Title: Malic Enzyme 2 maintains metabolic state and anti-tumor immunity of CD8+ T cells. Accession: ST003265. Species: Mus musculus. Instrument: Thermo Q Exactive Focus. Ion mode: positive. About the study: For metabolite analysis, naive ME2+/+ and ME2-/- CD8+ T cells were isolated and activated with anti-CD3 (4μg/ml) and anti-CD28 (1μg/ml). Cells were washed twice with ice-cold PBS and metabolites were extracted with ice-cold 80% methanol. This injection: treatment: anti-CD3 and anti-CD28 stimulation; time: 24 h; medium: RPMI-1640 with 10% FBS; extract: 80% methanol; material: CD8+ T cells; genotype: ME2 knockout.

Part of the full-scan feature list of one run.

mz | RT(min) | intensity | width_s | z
678.974 | 14.85 | 6.4e6 | 33 | -
649.952 | 14.85 | 5.9e6 | 27 | -
268.988 | 14.85 | 5.8e6 | 10 | -
508.991 | 14.85 | 5.5e6 | 22 | -
606.956 | 14.85 | 5.4e6 | 38 | -
595.931 | 14.85 | 3.3e6 | 10 | -
672.997 | 14.85 | 2.8e6 | 28 | -
186.990 | 14.85 | 2.8e6 | 18 | -
699.916 | 14.85 | 2.4e6 | 6 | -
526.946 | 14.87 | 8.8e6 | 24 | -
567.948 | 14.87 | 8.1e6 | 23 | -
262.981 | 14.87 | 5.6e6 | 22 | -
842.937 | 14.87 | 5.1e6 | 18 | -
573.949 | 14.87 | 3.9e6 | 10 | -
597.471 | 14.87 | 2.9e6 | 17 | -
473.964 | 14.89 | 7.4e6 | 22 | -
825.939 | 14.89 | 2.8e6 | 19 | -
515.467 | 14.89 | 2.6e6 | 8 | -
555.967 | 14.91 | 1.0e7 | 30 | -
269.008 | 14.91 | 5.6e6 | 11 | -
895.960 | 14.91 | 3.0e6 | 30 | -
254.983 | 14.93 | 4.1e7 | 44 | -
596.970 | 14.93 | 9.6e6 | 30 | -
637.970 | 14.93 | 7.6e6 | 22 | -
432.963 | 14.93 | 3.8e6 | 15 | -
854.959 | 14.93 | 3.3e6 | 27 | -
924.939 | 14.93 | 2.6e6 | 10 | -
104.992 | 14.95 | 4.1e8 | 7 | -
187.001 | 14.95 | 2.8e6 | 9 | -
172.980 | 14.97 | 7.5e6 | 45 | -
719.973 | 14.97 | 4.6e6 | 34 | -
516.987 | 14.97 | 4.1e6 | 39 | -
813.958 | 14.97 | 3.6e6 | 22 | -
743.935 | 14.97 | 3.4e6 | 22 | -
685.935 | 14.97 | 2.5e6 | 15 | -
588.511 | 14.97 | 2.4e6 | 8 | -
228.037 | 14.99 | 8.4e6 | 10 | -
474.046 | 14.99 | 7.5e6 | 13 | -
268.989 | 14.99 | 7.4e6 | 23 | -
392.043 | 14.99 | 6.9e6 | 11 | -
